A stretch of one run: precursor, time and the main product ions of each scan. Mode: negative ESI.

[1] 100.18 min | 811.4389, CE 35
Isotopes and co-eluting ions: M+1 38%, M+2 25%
ProductMz: 289.0866 307.3588 327.3937 397.4581 455.2419 485.3611 533.2069 552.8125 559.2330 583.4807 641.0992 713.2624 724.9995 734.8746 739.1970 743.3078 757.4544 767.3123 774.6575 775.4485 793.1256 793.9933
Rel. Int.: 30.1 23.1 13.5 20.2 15.2 13.8 68.7 14.7 53.8 18.0 14.5 16.0 19.8 17.7 13.6 53.4 14.2 15.5 17.6 22.7 100.0 17.4

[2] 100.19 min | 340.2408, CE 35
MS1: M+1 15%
ProductMz: 149.0886 174.1790 182.9656 184.0912 185.1106 188.0764 189.0701 199.0362 203.1379 218.2396 239.2734 256.2293 271.2244 278.3369 279.2929 295.2274 296.2309 297.1153 321.2884 322.1848 323.1337 325.1044
Rel. Int.: 100.0 4.4 21.4 6.5 2.8 18.5 15.6 2.0 13.9 3.1 2.3 34.4 20.8 2.2 11.8 12.7 4.9 3.8 22.7 9.8 2.9 4.2

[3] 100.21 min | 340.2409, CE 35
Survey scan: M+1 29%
ProductMz: 149.0175 174.1203 183.0175 184.0166 188.0307 189.1222 203.1547 218.2498 253.2174 256.0887 271.1952 272.2904 277.0868 280.3015 295.3332 296.1757 297.0367 321.2811 322.2494 323.2014 325.1711
Rel. Int.: 100.0 3.6 14.7 8.9 23.7 8.5 13.6 2.2 2.3 29.1 15.7 2.2 3.7 2.2 16.1 4.2 4.4 14.0 11.5 6.2 7.9

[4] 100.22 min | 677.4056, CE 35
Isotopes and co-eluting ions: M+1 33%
ProductMz: 403.3394 439.3893 555.3231 561.5076 573.5474 579.6434 592.8775 595.2589 597.2240 605.7597 609.2922 613.0309 615.6688 617.4251 619.6024 630.4871 631.2922 632.5750 633.6060 641.5246 658.7425 659.6631
Rel. Int.: 5.0 5.2 21.3 7.8 6.0 10.3 5.4 8.0 8.2 7.7 7.3 38.6 20.7 11.8 8.1 6.5 46.3 19.3 36.5 23.7 7.4 100.0

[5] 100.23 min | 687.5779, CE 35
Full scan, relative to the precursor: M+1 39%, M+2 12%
ProductMz: 255.2974 281.3287 449.1128 583.1812 641.6073 643.2172 651.0666 669.5540 670.5945 671.5867
Rel. Int.: 3.3 6.0 3.1 2.1 100.0 7.4 3.7 10.1 3.1 2.3

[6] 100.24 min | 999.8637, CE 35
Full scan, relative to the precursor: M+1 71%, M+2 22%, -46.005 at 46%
ProductMz: 325.3065 349.3569 582.5360 589.5143 615.9625 669.5104 685.1511 728.3187 753.7747 757.1897 819.7188 883.8120 894.0735 910.7188 913.4863 937.5497 939.6470 963.6169 965.9318 980.0037 981.4316 982.5457
Rel. Int.: 27.9 5.9 14.9 24.2 3.8 7.4 5.6 12.5 6.3 19.5 7.7 4.9 9.8 4.6 13.5 13.0 15.4 6.3 10.7 12.1 100.0 61.6

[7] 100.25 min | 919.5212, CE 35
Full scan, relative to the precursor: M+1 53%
ProductMz: 413.4357 431.3274 487.3669 505.3524 755.5387 773.5134
Rel. Int.: 3.7 8.2 6.1 17.3 5.9 100.0

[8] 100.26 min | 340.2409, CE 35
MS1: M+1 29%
ProductMz: 148.9874 173.0364 174.1061 182.9390 184.0325 188.0647 189.1716 203.1616 253.2056 256.2473 271.2500 275.2781 278.3265 279.2319 295.2102 296.2889 297.0597 321.2614 323.1326 325.2531
Rel. Int.: 100.0 3.0 4.1 14.6 5.9 17.2 9.7 10.4 2.8 30.3 14.2 3.6 2.1 8.7 12.5 5.7 3.8 15.3 4.6 3.5

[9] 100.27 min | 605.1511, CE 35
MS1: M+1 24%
ProductMz: 269.0439 311.0699 443.2232 473.1557 545.1970 559.3157 561.5645 563.1945 587.5256
Rel. Int.: 100.0 5.0 6.0 28.9 35.2 2.4 3.3 61.1 5.5

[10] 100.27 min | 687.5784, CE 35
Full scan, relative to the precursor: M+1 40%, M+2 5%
ProductMz: 255.2260 281.2977 423.2310 432.7888 451.2083 501.4755 614.1824 625.1943 627.3707 629.7093 641.6222 643.0714 643.7445 650.6237 651.4384 668.7449 669.6071
Rel. Int.: 5.0 10.0 3.8 2.1 3.0 3.0 2.1 2.1 4.2 2.1 100.0 14.9 2.6 2.1 4.3 2.3 11.0

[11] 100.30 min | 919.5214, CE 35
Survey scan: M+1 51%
ProductMz: 413.3252 431.3098 487.3660 505.3906 755.4817 773.5112 901.4478
Rel. Int.: 7.8 7.1 11.7 17.8 6.2 100.0 2.3

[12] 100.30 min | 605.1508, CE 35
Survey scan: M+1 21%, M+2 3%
ProductMz: 269.0986 311.1068 443.2823 455.1495 473.1183 545.1502 560.2291 561.4062 563.1261 587.4888
Rel. Int.: 100.0 5.3 6.2 2.9 29.9 28.5 2.4 4.1 70.3 7.2

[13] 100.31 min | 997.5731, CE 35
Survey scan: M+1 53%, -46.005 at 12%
ProductMz: 578.6373 603.8031 633.4867 643.6376 662.7123 779.9958 785.5858 788.1868 807.6903 827.8521 866.7233 877.7026 909.9706 931.9678 936.7452 937.7915 976.9709 979.3572 980.2227
Rel. Int.: 13.0 14.5 81.5 34.4 42.2 22.9 100.0 31.2 17.1 41.1 28.4 47.9 20.1 28.5 21.5 31.2 48.1 47.9 55.9

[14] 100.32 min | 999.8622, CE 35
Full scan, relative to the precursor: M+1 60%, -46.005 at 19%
ProductMz: 427.4782 601.4208 705.3855 710.8841 738.3102 748.1670 759.4865 807.7909 849.7705 867.5006 893.7679 923.0752 939.3417 955.2913 980.3118 981.6147 982.6537 995.3464 997.6921
Rel. Int.: 7.1 2.5 6.2 2.1 2.3 5.1 3.0 2.5 6.9 3.0 2.1 2.7 2.1 3.4 4.3 100.0 10.9 5.5 4.7

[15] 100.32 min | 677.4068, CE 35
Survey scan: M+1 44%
ProductMz: 449.5397 483.3541 537.2803 555.3655 571.4792 573.1402 577.3182 589.7536 591.5106 592.9560 613.0307 615.6238 617.5820 619.3373 631.2057 632.6580 633.6916 641.0151 641.6743 656.9376 658.4168 659.5015
Rel. Int.: 4.9 4.7 5.1 17.0 7.1 9.6 4.8 7.9 10.0 8.8 47.2 44.2 5.1 9.6 53.7 20.5 49.4 9.7 13.7 11.2 14.9 100.0

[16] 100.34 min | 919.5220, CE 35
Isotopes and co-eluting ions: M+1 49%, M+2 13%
ProductMz: 413.3069 431.2822 487.3041 505.2981 755.3167 773.4719
Rel. Int.: 6.7 7.7 13.4 20.6 5.8 100.0

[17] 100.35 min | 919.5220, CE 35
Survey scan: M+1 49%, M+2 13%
ProductMz: 413.2260 414.5089 431.4264 432.4016 487.2921 488.2970 505.3007 506.4681 756.3326 773.6573 774.4861
Rel. Int.: 4.4 2.3 9.2 4.9 8.7 6.9 15.0 11.9 3.6 42.5 100.0

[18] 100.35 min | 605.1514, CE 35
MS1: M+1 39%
ProductMz: 269.0792 311.0507 443.2084 455.2749 473.1835 545.1710 561.6684 563.2001 586.5370 587.3991
Rel. Int.: 100.0 3.8 6.0 3.1 29.2 33.3 2.7 64.6 2.0 6.1

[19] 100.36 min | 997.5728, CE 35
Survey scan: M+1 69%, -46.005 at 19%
ProductMz: 507.8007 715.2460 742.5281 861.0594 867.3029 894.4858 906.9684 907.6449 923.4985 936.1566 939.3628 977.0293 979.6414 980.7473 981.7726
Rel. Int.: 11.8 14.9 10.3 29.8 17.2 12.0 9.5 9.5 14.9 8.0 21.7 8.0 100.0 31.3 21.7

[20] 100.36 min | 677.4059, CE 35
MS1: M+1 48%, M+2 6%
ProductMz: 315.3615 399.2987 511.3211 555.3204 571.4008 573.1586 589.6721 591.4888 593.1918 603.5244 605.6675 608.3000 613.1629 615.5101 617.6659 631.2372 632.5807 633.5394 634.1578 641.3291 658.9111 659.6384
Rel. Int.: 9.2 7.0 9.0 36.7 7.4 9.3 7.9 6.6 10.1 8.0 7.3 5.7 42.4 43.9 11.0 53.8 35.7 48.9 9.2 28.6 16.1 100.0

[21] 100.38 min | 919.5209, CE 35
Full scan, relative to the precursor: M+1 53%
ProductMz: 413.3182 414.2084 431.4180 432.3251 487.5559 488.3476 505.4400 506.5139 755.6546 756.4515 773.6268 774.5571 901.7850
Rel. Int.: 4.4 2.8 4.4 2.9 8.9 9.6 11.4 16.2 2.3 3.3 42.4 100.0 2.3

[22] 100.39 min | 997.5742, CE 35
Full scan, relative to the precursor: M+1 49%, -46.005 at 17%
ProductMz: 319.3675 529.0931 573.4738 743.5399 846.5066 849.1967 867.0372 869.9197 885.9285 894.9833 902.8748 930.7039 933.0470 938.7163 953.8364 958.4983 976.8994 978.5891 979.4336 980.5791 981.1838 993.3074
Rel. Int.: 28.4 19.8 9.2 8.3 18.0 27.6 16.9 11.8 12.7 10.1 41.0 8.3 42.9 9.1 11.9 17.9 10.9 24.3 83.0 100.0 23.8 8.3

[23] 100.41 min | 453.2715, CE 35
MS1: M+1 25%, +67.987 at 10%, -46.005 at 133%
ProductMz: 373.4014 389.4354 393.3634 395.4152 407.3159 408.3415 409.4096 417.3785 435.3302
Rel. Int.: 2.3 3.3 5.9 3.6 100.0 3.9 27.2 2.5 83.9

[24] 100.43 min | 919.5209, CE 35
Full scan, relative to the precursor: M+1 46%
ProductMz: 413.2938 414.3912 431.3383 432.4075 487.3114 488.4371 505.3038 506.3328 756.5432 773.5844 774.5081
Rel. Int.: 3.8 2.2 5.6 4.7 5.3 7.6 13.7 11.6 4.6 27.2 100.0

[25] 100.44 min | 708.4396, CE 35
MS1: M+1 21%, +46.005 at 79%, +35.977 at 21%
ProductMz: 211.1712 212.1993 253.1174 277.2087 278.2902 429.1480 430.2208 443.4175 444.4537 447.2072 448.1776 513.0848 514.1813 619.2752 635.7372 645.5034 649.6213 661.4474 663.6046 664.5744 689.6184 690.5881
Rel. Int.: 77.7 9.1 11.8 100.0 25.8 38.3 9.5 15.6 7.9 56.8 17.3 21.3 9.1 6.0 5.5 14.2 6.9 6.1 6.0 6.7 62.7 14.5

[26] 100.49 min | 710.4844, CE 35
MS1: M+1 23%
ProductMz: 279.2274 280.2171 447.2877 448.2396 691.6379
Rel. Int.: 100.0 22.7 13.3 3.1 6.0

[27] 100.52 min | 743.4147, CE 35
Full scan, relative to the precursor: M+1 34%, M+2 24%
ProductMz: 211.2143 255.3126 277.2554 412.2253 413.3525 415.1680 429.0946 447.2651 463.2665 483.2889 487.2078 489.3536 507.3774 682.6246 699.6929 706.6254 707.2778 724.5605 725.6805
Rel. Int.: 4.1 10.7 12.4 100.0 31.9 3.4 4.7 6.5 2.1 8.0 2.8 3.0 93.3 2.8 2.9 3.0 62.6 7.8 4.9

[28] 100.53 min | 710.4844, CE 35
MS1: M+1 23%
ProductMz: 279.2946 447.2814 448.3565 649.7215 665.5760 691.5877 692.3559
Rel. Int.: 100.0 10.1 3.4 2.3 2.0 7.4 3.5

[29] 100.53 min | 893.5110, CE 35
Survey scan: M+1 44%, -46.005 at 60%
ProductMz: 349.0542 479.4689 551.7668 562.4193 638.0637 661.4102 683.5530 723.1348 729.6284 746.1072 753.4355 805.8238 815.0399 824.1924 833.0820 835.2861 835.8943 849.7186 857.0568 875.1938 875.9235 878.1649
Rel. Int.: 34.7 38.0 30.8 27.4 32.7 30.8 34.6 29.2 54.8 32.2 52.4 47.4 32.2 29.0 63.3 32.3 63.6 58.4 49.3 100.0 72.2 27.6

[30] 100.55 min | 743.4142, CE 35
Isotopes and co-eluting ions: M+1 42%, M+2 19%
ProductMz: 211.2519 253.2092 255.2305 277.2199 279.3256 412.2913 413.2820 429.2375 447.1851 483.3316 487.2907 489.0115 505.4520 506.7631 507.3926 699.5900 706.6402 707.3010 724.5219 725.4202
Rel. Int.: 2.7 2.4 8.8 21.6 12.6 98.4 28.7 3.7 5.2 3.5 2.5 2.3 2.1 6.3 100.0 2.4 13.0 63.1 12.4 10.7

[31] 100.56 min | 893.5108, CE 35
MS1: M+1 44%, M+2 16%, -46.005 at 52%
ProductMz: 497.4207 559.7294 562.8976 639.2576 649.5466 679.6987 701.2918 727.6996 746.8594 747.5644 805.9509 808.4493 831.5350 832.8967 846.9186 849.4697 857.6196 872.9968 874.3474 875.3790 876.4771 877.7358
Rel. Int.: 21.2 29.5 28.0 23.8 21.5 26.1 18.2 24.0 34.2 17.6 38.8 32.6 20.5 55.3 32.1 57.6 40.1 23.1 40.3 100.0 69.3 21.3

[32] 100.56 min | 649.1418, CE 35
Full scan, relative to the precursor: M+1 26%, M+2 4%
ProductMz: 433.4866 545.1465 559.1630 561.2025 587.6191 588.7781 589.5441 591.5806 594.1384 595.3127 602.9824 603.7946 604.8254 605.5173 606.4199 613.5752 620.9210 629.1078 630.1045 630.8970 631.5648 633.5027
Rel. Int.: 10.1 7.7 9.3 11.8 51.2 20.0 17.4 9.6 31.5 15.2 15.5 44.6 50.7 95.4 9.3 18.5 13.1 9.9 13.7 22.0 100.0 10.7

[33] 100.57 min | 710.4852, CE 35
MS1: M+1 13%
ProductMz: 279.2980 280.2456 281.2949 447.2264 448.3069 650.5264 691.4763 692.5103
Rel. Int.: 100.0 24.8 2.5 11.5 3.4 2.0 6.9 3.8

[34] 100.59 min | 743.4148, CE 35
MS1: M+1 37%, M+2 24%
ProductMz: 211.1476 279.3487 412.2823 413.3068 429.2411 447.3547 483.3828 489.5004 507.3081 698.6028 707.2887 724.5533 725.4692 727.6982
Rel. Int.: 3.9 15.0 100.0 26.9 4.2 8.1 3.7 2.1 80.9 3.7 79.5 14.6 7.0 3.0

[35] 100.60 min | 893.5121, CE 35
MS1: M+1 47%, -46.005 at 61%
ProductMz: 343.1576 432.4731 433.3790 473.3760 527.6886 549.1447 694.0684 732.0046 745.8866 784.5145 803.2535 833.7958 839.6805 843.5305 847.5211 849.4628 858.9775 874.6074 875.5621 876.2199 877.4806 878.7264
Rel. Int.: 22.7 43.2 28.8 20.9 28.0 22.5 20.7 29.0 21.2 38.2 52.7 100.0 20.0 28.3 75.3 43.4 24.5 46.3 50.3 20.0 21.7 39.9

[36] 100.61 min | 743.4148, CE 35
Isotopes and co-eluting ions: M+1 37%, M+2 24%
ProductMz: 255.2997 277.2645 278.2342 280.3163 391.3381 412.2950 413.3152 414.3945 447.3652 483.1844 484.1664 487.4406 489.4333 507.2739 508.3438 698.2425 699.8381 707.2818 708.1478 724.9559 725.6415 726.5540
Rel. Int.: 8.3 20.4 4.3 3.4 2.8 43.7 52.8 9.8 2.8 4.9 2.4 2.6 3.1 100.0 32.6 2.7 4.9 19.5 45.5 3.3 6.7 6.9

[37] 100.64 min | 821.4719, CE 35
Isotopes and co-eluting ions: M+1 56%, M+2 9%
ProductMz: 249.2863 445.3441 677.3408 713.0186 759.7673 761.6212 774.5656 775.3296 784.4280 802.7034 803.6529 804.5341
Rel. Int.: 3.4 6.1 7.8 2.3 2.2 2.8 5.0 100.0 2.4 12.1 10.4 2.8

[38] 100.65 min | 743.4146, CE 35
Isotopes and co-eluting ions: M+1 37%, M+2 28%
ProductMz: 211.2200 277.1866 278.2291 279.3483 412.2344 413.2484 414.3187 447.2377 448.4009 483.3256 486.9725 505.3748 507.2054 508.4230 684.2797 699.6708 707.1191 708.2173 724.9160 725.6351 726.5739 727.3990
Rel. Int.: 4.7 14.9 3.4 12.3 49.4 58.8 18.8 3.5 2.5 3.1 2.3 3.1 100.0 36.0 2.9 3.0 19.7 43.7 4.7 11.5 7.9 2.3

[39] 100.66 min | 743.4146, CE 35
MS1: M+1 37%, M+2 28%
ProductMz: 278.2609 412.3212 413.2792 414.2872 415.2661 484.2657 507.2663 508.3207 509.3660 681.0090 685.5539 700.5229 701.6592 707.1915 708.2880 709.3318 726.5494 727.5545 728.7673
Rel. Int.: 2.8 9.6 21.2 19.2 3.3 4.0 21.6 33.6 7.1 100.0 2.7 2.4 11.8 31.9 15.6 7.6 6.9 9.4 2.4

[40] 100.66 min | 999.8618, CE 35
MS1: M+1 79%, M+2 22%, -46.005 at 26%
ProductMz: 301.3721 487.1767 525.4093 657.4094 691.8828 743.5590 759.6660 805.1945 813.6024 817.1908 914.1378 921.5745 945.6365 954.9709 967.5955 981.0421 981.6952 982.5854 984.8566
Rel. Int.: 5.1 3.8 33.6 15.2 12.9 15.0 10.5 4.7 8.4 10.1 15.5 3.8 5.6 6.7 15.4 13.8 84.7 100.0 3.8

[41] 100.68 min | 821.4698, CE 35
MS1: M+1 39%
ProductMz: 249.2457 307.1581 445.3925 543.3260 677.2026 717.2819 761.5170 774.6036 775.2880 777.6313 802.5444 803.6620
Rel. Int.: 3.7 2.4 7.6 5.1 7.3 2.1 2.0 4.9 100.0 2.6 3.2 4.1

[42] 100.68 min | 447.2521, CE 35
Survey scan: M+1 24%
ProductMz: 211.2238 279.2715 429.3000
Rel. Int.: 5.1 100.0 2.1

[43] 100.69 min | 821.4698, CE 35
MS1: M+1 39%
ProductMz: 249.2156 445.3316 446.2850 526.4682 592.7345 633.6505 678.1998 758.0207 761.8626 764.6815 775.6769 776.3054 777.8570 780.0298 786.5677 803.5142 804.5739
Rel. Int.: 2.3 2.9 4.3 2.4 2.6 2.1 8.4 3.4 5.8 3.9 18.9 100.0 4.1 2.9 21.8 11.4 7.5

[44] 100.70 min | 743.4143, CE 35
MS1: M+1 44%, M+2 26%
ProductMz: 255.3017 277.2758 278.3099 279.3416 280.2397 412.2572 413.3521 414.3410 483.3219 507.3298 508.2850 699.6611 700.7532 707.1641 708.2355 725.6215 726.6797
Rel. Int.: 7.7 15.0 5.1 11.3 3.5 40.2 58.6 13.6 3.1 100.0 23.0 3.1 2.1 21.2 24.2 9.2 3.4

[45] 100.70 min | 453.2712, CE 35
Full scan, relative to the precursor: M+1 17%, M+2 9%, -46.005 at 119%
ProductMz: 389.4279 391.4772 393.3825 407.2843 435.3398
Rel. Int.: 3.0 15.6 4.3 100.0 40.6

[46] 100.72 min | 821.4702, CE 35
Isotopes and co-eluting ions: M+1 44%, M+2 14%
ProductMz: 249.2394 445.3431 677.3954 692.5383 761.8637 775.2795 776.7347 802.5693 803.6120
Rel. Int.: 3.2 4.4 10.4 2.2 3.9 100.0 2.7 4.5 5.0

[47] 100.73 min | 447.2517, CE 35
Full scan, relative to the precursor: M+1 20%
ProductMz: 211.2281 279.2739
Rel. Int.: 3.4 100.0

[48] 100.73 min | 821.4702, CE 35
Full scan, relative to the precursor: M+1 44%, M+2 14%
ProductMz: 249.2413 278.1579 444.9689 491.3003 525.5756 678.0273 678.7154 689.5930 717.9158 748.9490 759.7409 760.9733 761.6446 775.7148 776.4514 778.7428 784.1199 786.3132 786.9345 803.7535 804.7182
Rel. Int.: 4.6 2.3 3.2 2.4 3.0 3.8 2.3 2.2 3.8 3.8 3.4 3.5 2.1 31.2 100.0 6.3 2.3 20.0 7.5 21.3 8.5

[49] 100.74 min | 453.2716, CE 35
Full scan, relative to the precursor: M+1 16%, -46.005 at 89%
ProductMz: 389.3994 393.4214 395.3639 407.2689 408.3047 409.4004 417.3080 435.3455
Rel. Int.: 2.2 3.1 2.4 100.0 3.0 15.0 2.4 48.1

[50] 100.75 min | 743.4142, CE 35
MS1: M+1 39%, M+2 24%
ProductMz: 277.2588 278.3424 279.3314 412.2505 413.3743 414.3126 415.3285 485.3562 507.4045 508.3420 509.4199 681.0029 683.4374 700.5914 701.6003 707.1867 708.2898 709.1199 724.9601 726.2953 727.5809 728.4542
Rel. Int.: 11.7 6.7 6.3 12.0 25.0 27.1 6.2 2.9 23.6 33.1 5.6 100.0 4.2 5.2 8.4 28.3 6.8 11.7 3.6 8.4 13.8 3.3

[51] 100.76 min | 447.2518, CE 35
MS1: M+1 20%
ProductMz: 211.1496 279.2368
Rel. Int.: 2.5 100.0

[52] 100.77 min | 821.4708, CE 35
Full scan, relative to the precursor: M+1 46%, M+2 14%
ProductMz: 444.8641 464.4730 582.1709 591.3514 648.4770 663.6638 675.9758 677.2311 678.3934 748.2153 758.1298 762.1547 763.6336 764.5469 775.6497 776.4661 778.3950 785.9496 786.7053 787.6711 803.6909 804.7365
Rel. Int.: 2.7 2.5 3.4 3.1 3.5 2.9 3.1 5.5 6.5 5.3 3.4 5.8 3.7 2.5 32.5 100.0 9.3 5.2 25.3 2.9 36.9 8.9

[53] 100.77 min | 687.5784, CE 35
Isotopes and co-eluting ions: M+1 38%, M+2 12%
ProductMz: 255.2445 281.2825 293.0726 415.2350 515.5040 525.5891 527.0811 563.4484 589.2546 620.5013 623.2640 627.5024 635.3948 641.5635 642.5583 643.3962 651.5120 653.2187 666.8513 669.5216 670.9064 685.5271
Rel. Int.: 5.1 17.9 3.6 8.3 2.9 3.2 3.5 2.9 2.8 3.2 3.7 4.0 3.5 100.0 3.4 11.0 9.0 3.8 3.4 22.1 7.5 4.3

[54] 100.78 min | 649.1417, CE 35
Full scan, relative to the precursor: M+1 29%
ProductMz: 311.3557 395.1125 465.2574 473.3021 561.4949 563.0336 563.9156 569.7463 573.6158 587.4920 589.6227 591.5689 594.4246 603.5911 604.7616 605.5918 613.5629 620.3297 630.7090 631.5657 632.4708 633.4146
Rel. Int.: 5.5 6.3 8.9 5.2 10.8 8.5 11.1 6.2 6.1 39.4 13.3 6.8 30.3 22.3 47.8 54.2 13.0 7.9 58.7 100.0 7.0 8.8

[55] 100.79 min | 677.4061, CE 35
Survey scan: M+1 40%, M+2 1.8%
ProductMz: 245.7579 545.6342 556.2623 574.1942 575.5405 579.8738 597.7138 605.6835 614.1779 615.6905 616.6371 617.5379 619.4268 620.7725 631.7260 632.6145 633.5934 634.6526 635.7786 642.7773 659.6080 660.6049
Rel. Int.: 4.8 6.6 8.5 7.4 8.4 5.3 11.6 6.1 5.9 46.6 8.5 17.1 20.8 8.4 23.2 22.3 55.9 24.6 5.9 8.6 100.0 75.9

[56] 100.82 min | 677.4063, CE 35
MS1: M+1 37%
ProductMz: 436.9353 507.4659 556.3134 564.4807 588.7723 597.4500 604.5484 606.6553 613.8818 615.6575 616.5152 617.6539 618.4655 619.5449 631.5782 632.4623 633.6563 634.5657 641.5988 642.6386 659.5822 660.5070
Rel. Int.: 5.0 7.0 12.9 5.2 5.5 7.0 5.3 6.5 25.2 41.2 15.5 15.5 10.3 7.9 9.8 27.0 51.0 35.2 14.7 15.0 100.0 78.0

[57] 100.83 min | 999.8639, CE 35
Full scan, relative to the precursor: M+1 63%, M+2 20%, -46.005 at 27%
ProductMz: 495.6631 550.2494 669.5276 670.3439 702.8602 727.0775 858.5732 861.8246 866.7433 870.1689 895.7034 936.6445 939.4177 964.4403 967.6252 982.5208 983.6843
Rel. Int.: 8.7 5.3 3.4 5.9 11.7 6.8 3.7 3.4 4.8 2.6 11.4 3.9 3.4 3.1 4.2 100.0 8.1

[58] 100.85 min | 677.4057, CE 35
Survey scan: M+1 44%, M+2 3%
ProductMz: 525.4016 537.4442 554.9763 561.6478 573.4518 593.1280 597.5385 605.4543 613.0728 614.5042 615.6995 617.4304 619.5690 631.3155 632.5046 633.6523 641.0428 641.7783 647.6533 657.7808 659.0551 659.6796
Rel. Int.: 6.6 15.6 8.5 6.0 8.0 7.0 5.7 8.4 22.1 6.5 43.6 20.5 10.6 58.5 16.8 49.4 7.0 11.9 5.4 11.4 10.4 100.0

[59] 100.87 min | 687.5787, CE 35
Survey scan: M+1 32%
ProductMz: 255.2875 281.3531 354.3615 407.5017 519.0602 587.6293 591.5648 599.5366 602.7309 625.5064 627.5295 628.8882 639.9246 641.5779 642.9738 643.6833 651.3643 653.4974 667.0992 669.4080 671.3068
Rel. Int.: 4.3 24.0 2.2 2.1 2.7 2.2 2.4 3.3 2.5 2.6 5.8 2.2 6.0 100.0 5.8 10.0 2.6 2.3 2.8 21.7 3.7

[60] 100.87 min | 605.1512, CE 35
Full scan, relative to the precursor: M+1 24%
ProductMz: 269.1066 311.1718 443.1505 473.2174 545.1639 561.5939 563.1902 586.9767 587.6507
Rel. Int.: 100.0 7.8 5.7 28.2 34.4 4.0 61.9 3.4 5.3

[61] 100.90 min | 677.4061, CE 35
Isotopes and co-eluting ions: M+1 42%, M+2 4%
ProductMz: 465.5187 497.2526 537.2072 555.3845 567.1548 573.5251 592.9576 595.0897 605.4063 612.6336 613.2689 615.6251 617.6508 619.1389 630.9510 631.7071 632.5582 633.6935 640.9864 641.7355 658.6600 659.6010
Rel. Int.: 8.1 7.0 6.9 18.6 6.8 12.4 19.8 8.4 7.0 9.0 34.7 34.8 10.5 7.9 28.2 23.7 18.8 60.9 11.8 18.1 24.5 100.0

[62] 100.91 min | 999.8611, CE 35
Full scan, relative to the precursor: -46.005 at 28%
ProductMz: 382.0586 429.3268 430.8756 729.4471 795.6294 814.2904 839.5967 844.0510 847.2545 864.5784 938.9120 940.6074 956.6316 981.3752 982.5614 983.5081
Rel. Int.: 8.8 16.8 5.0 9.4 8.1 20.9 8.0 14.7 9.4 11.8 17.5 15.4 5.6 19.4 100.0 69.3

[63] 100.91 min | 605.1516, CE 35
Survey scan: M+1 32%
ProductMz: 269.1290 311.1689 443.2360 455.1478 473.1526 545.1777 561.5614 563.2288 586.9178 587.6435
Rel. Int.: 100.0 6.3 5.4 2.4 36.5 33.4 6.4 60.0 4.8 5.0

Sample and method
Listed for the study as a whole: Petroselinum crispum, blank sample
Mass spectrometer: LTQ-FT (Thermo Fisher Scientific)
This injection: tissue: shoot; treatment: greenhouse grown, 15N labeled; organism: Petroselinum crispum; cultivar: Paramount
Title: LC-MS analysis of parsley
Accession: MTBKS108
